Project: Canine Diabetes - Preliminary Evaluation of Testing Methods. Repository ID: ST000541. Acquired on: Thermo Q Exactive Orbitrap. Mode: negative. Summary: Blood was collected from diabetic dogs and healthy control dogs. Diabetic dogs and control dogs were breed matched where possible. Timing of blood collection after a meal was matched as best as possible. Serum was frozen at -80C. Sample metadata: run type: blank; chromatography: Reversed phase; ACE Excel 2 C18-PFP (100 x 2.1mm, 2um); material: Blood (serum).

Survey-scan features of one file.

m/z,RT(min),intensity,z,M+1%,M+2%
92.0066,5.94,1.6e5,-,-,-
88.9653,5.96,1.7e5,-,-,-
255.8220,5.97,3.3e4,-,-,-
149.0090,5.98,7.7e4,-,-,-
92.0250,5.99,1.3e5,-,-,-
86.0072,5.99,3.9e4,-,-,-
89.0751,6.00,7.5e4,-,-,-
88.8988,6.00,6.9e4,-,-,-
88.9010,6.01,5.6e4,-,-,-
92.0250,6.01,1.4e5,-,-,-
89.0766,6.01,4.7e4,-,-,-
174.0043,6.02,6.6e4,-,-,-
89.0751,6.06,9.4e4,-,-,-
88.8991,6.06,8.9e4,-,-,-
92.0250,6.07,1.6e5,-,-,-
146.0096,6.07,1.1e5,-,-,-
148.0252,6.08,1.6e5,-,-,-
155.0099,6.08,8.1e4,-,-,-
211.9811,6.09,5.6e4,-,-,-
89.0098,6.10,1.5e5,-,-,-
100.9879,6.10,8.7e4,-,-,-
131.0350,6.10,1.1e5,-,-,-
231.0257,6.10,5.9e4,-,-,-
173.0202,6.10,3.1e4,-,-,-
201.0150,6.11,7.9e4,-,-,-
92.0250,6.11,1.6e5,-,-,-
92.0250,6.14,1.6e5,-,-,-
92.0250,6.17,1.6e5,-,-,-
88.8993,6.18,7.7e4,-,-,-
92.0066,6.18,1.6e5,-,-,-
109.0042,6.18,4.4e4,-,-,-
89.0770,6.19,5.0e4,-,-,-
101.0243,6.20,5.2e4,-,-,-
97.0654,6.20,3.5e4,-,-,-
159.0662,6.21,1.5e5,-,-,-
89.0751,6.21,8.7e4,-,-,-
158.0094,6.21,8.5e4,-,-,-
88.9011,6.22,5.4e4,-,-,-
92.0066,6.22,1.6e5,-,-,-
92.0250,6.24,1.8e5,1,4,-
112.0039,6.24,1.8e5,-,-,-
88.9665,6.24,1.2e5,-,-,-
215.0310,6.26,4.8e4,-,-,-
231.9553,6.26,6.7e4,-,-,-
238.0792,6.27,1.6e5,-,-,-
300.0494,6.27,1.0e5,-,-,-
164.0717,6.27,4.3e4,-,-,-
316.0222,6.27,3.2e4,-,-,-
92.0250,6.28,1.9e5,-,-,-
138.0309,6.28,1.4e5,1,5,-
88.8993,6.28,9.3e4,-,-,-
89.0773,6.28,3.7e4,-,-,-
92.0066,6.30,1.5e5,-,-,-
92.0250,6.32,1.9e5,-,-,-
99.0197,6.32,1.3e5,-,-,-
139.0149,6.32,1.2e5,-,-,-
132.0303,6.32,1.6e5,-,-,-
89.0751,6.32,1.0e5,-,-,-
105.0191,6.32,3.2e4,-,-,-
88.9014,6.32,4.4e4,-,-,-
146.9611,6.33,3.0e5,-,-,-
117.0192,6.33,4.8e4,-,-,-
131.0179,6.33,3.2e4,-,-,-
97.0404,6.34,6.7e4,-,-,-
305.9415,6.34,3.1e4,-,-,-
185.0203,6.34,4.7e4,-,-,-
137.9808,6.34,3.2e4,-,-,-
92.0066,6.35,1.6e5,-,-,-
115.0149,6.39,7.6e4,-,-,-
89.0751,6.40,7.2e4,-,-,-
92.0066,6.43,1.7e5,-,-,-
92.0250,6.44,2.2e5,-,-,-
103.0146,6.44,1.5e5,-,-,-
86.0243,6.45,7.3e4,-,-,-
118.0146,6.45,2.1e5,-,-,-
142.0146,6.45,9.8e4,-,-,-
187.0360,6.45,9.2e4,-,-,-
160.0250,6.45,5.6e4,-,-,-
89.0749,6.46,8.3e4,-,-,-
88.8992,6.46,7.4e4,-,-,-
89.0768,6.46,4.6e4,-,-,-
308.9154,6.47,3.6e4,-,-,-
99.0197,6.48,1.4e5,-,-,-
333.1275,6.48,3.7e4,-,-,-
96.0088,6.49,9.5e4,-,-,-
184.0363,6.50,3.2e4,-,-,-
89.0750,6.50,7.2e4,-,-,-
98.0245,6.50,2.2e5,-,-,-
127.0150,6.50,1.3e5,-,-,-
171.0412,6.50,1.2e5,-,-,-
126.0197,6.50,8.3e4,-,-,-
226.0469,6.50,3.9e4,-,-,-
87.0084,6.51,2.9e5,-,-,-
114.0196,6.51,2.8e5,-,-,-
75.0082,6.51,1.6e5,-,-,-
173.0455,6.51,1.6e5,-,-,-
99.0197,6.51,1.5e5,-,-,-
157.0254,6.51,1.4e5,-,-,-
102.0195,6.51,1.3e5,-,-,-
169.0255,6.51,1.3e5,-,-,-
129.0306,6.51,1.0e5,-,-,-
144.0302,6.51,9.7e4,-,-,-
145.0255,6.51,4.3e4,-,-,-
92.0066,6.53,1.8e5,-,-,-
153.0305,6.56,1.0e5,-,-,-
199.9812,6.56,6.0e4,-,-,-
100.9881,6.59,3.1e4,-,-,-
261.9516,6.60,3.4e4,-,-,-
89.0238,6.61,1.2e5,-,-,-
89.0751,6.61,6.7e4,-,-,-
88.8990,6.62,6.3e4,-,-,-
210.0520,6.64,4.0e4,-,-,-
92.0066,6.64,1.7e5,-,-,-
242.0418,6.64,5.5e4,-,-,-
182.0570,6.64,5.5e4,-,-,-
92.0250,6.65,2.1e5,-,-,-
168.0415,6.65,6.0e4,-,-,-
113.0355,6.65,2.3e5,-,-,-
108.0202,6.65,1.1e5,-,-,-
91.0296,6.65,3.4e4,-,-,-
155.0462,6.66,7.3e4,-,-,-
89.0766,6.66,4.3e4,-,-,-
290.0837,6.66,3.8e4,1,28,-
178.9773,6.69,8.6e4,-,-,-
123.0201,6.70,1.3e5,-,-,-
234.0963,6.70,6.9e4,1,20,-
143.0462,6.71,7.3e4,-,-,-
173.0567,6.71,3.2e4,-,-,-
159.0411,6.71,4.3e4,-,-,-
183.0410,6.71,3.9e4,-,-,-
96.0088,6.73,9.4e4,-,-,-
136.9324,6.73,5.2e4,-,-,-
100.0401,6.73,4.1e4,-,-,-
89.0751,6.75,7.1e4,-,-,-
187.0613,6.75,5.4e4,-,-,-
88.9017,6.75,3.5e4,-,-,-
92.9277,6.75,4.8e4,-,-,-
144.0666,6.75,3.9e4,-,-,-
143.0713,6.76,1.8e5,-,-,-
88.8991,6.76,5.7e4,-,-,-
234.0963,6.76,1.4e5,1,16,-
128.0354,6.77,5.5e4,-,-,-
89.0768,6.77,3.5e4,-,-,-
155.9915,6.79,6.8e4,-,-,-
82.0293,6.79,3.1e4,-,-,-
111.0199,6.80,1.7e5,-,-,-
92.0066,6.80,1.6e5,-,-,-
198.0519,6.80,4.4e4,-,-,-
217.9618,6.80,3.3e4,-,-,-
237.0850,6.80,3.3e4,-,-,-
238.0914,6.81,5.1e4,-,-,-
135.0201,6.81,4.1e4,-,-,-
124.0278,6.81,4.0e4,-,-,-
194.0570,6.82,4.3e4,-,-,-
95.0247,6.82,7.1e4,-,-,-
89.0100,6.83,6.6e4,-,-,-
156.0415,6.84,4.4e4,-,-,-
157.0506,6.84,2.0e5,1,7,-
199.0069,6.84,5.7e4,-,-,-
264.1068,6.85,3.2e4,-,-,-
162.8391,6.86,2.8e5,-,-,-
152.0465,6.87,1.7e5,-,-,-
234.0963,6.87,1.1e5,1,16,-
290.0834,6.87,4.2e4,1,22,-
141.0306,6.90,2.7e5,-,-,-
88.9663,6.90,6.0e4,-,-,-
127.0401,6.92,1.2e5,-,-,-
112.0151,6.92,3.4e4,-,-,-
107.0250,6.92,1.5e5,-,-,-
137.0357,6.92,1.4e5,-,-,-
110.0247,6.92,7.5e4,-,-,-
170.0571,6.93,3.7e4,-,-,-
92.0066,6.95,1.7e5,-,-,-
119.0251,6.97,4.4e4,-,-,-
250.0917,6.99,3.2e4,-,-,-
97.0404,6.99,7.9e4,-,-,-
219.0876,7.01,3.3e4,-,-,-
84.0280,7.02,3.5e4,-,-,-
116.0353,7.02,1.2e5,-,-,-
88.8989,7.02,3.3e4,-,-,-
89.0752,7.03,3.9e4,-,-,-
180.0414,7.04,7.2e4,-,-,-
124.0516,7.04,7.2e4,-,-,-
126.0309,7.04,5.9e4,-,-,-
167.0325,7.04,1.1e5,-,-,-
213.0380,7.04,6.3e4,-,-,-
229.0028,7.04,6.0e4,-,-,-
150.0309,7.04,4.7e4,-,-,-
166.0621,7.04,4.6e4,-,-,-
175.0621,7.04,3.7e4,-,-,-
235.0199,7.05,4.0e4,-,-,-
164.8361,7.05,9.7e4,-,-,-
263.9970,7.06,6.0e4,-,-,-
265.9950,7.06,5.1e4,-,-,-
99.0197,7.09,1.3e5,-,-,-
129.0558,7.09,5.1e4,-,-,-
227.1037,7.11,5.5e4,-,-,-
88.9656,7.12,4.4e4,-,-,-
280.1019,7.13,6.1e4,-,-,-
139.0513,7.13,3.9e4,-,-,-
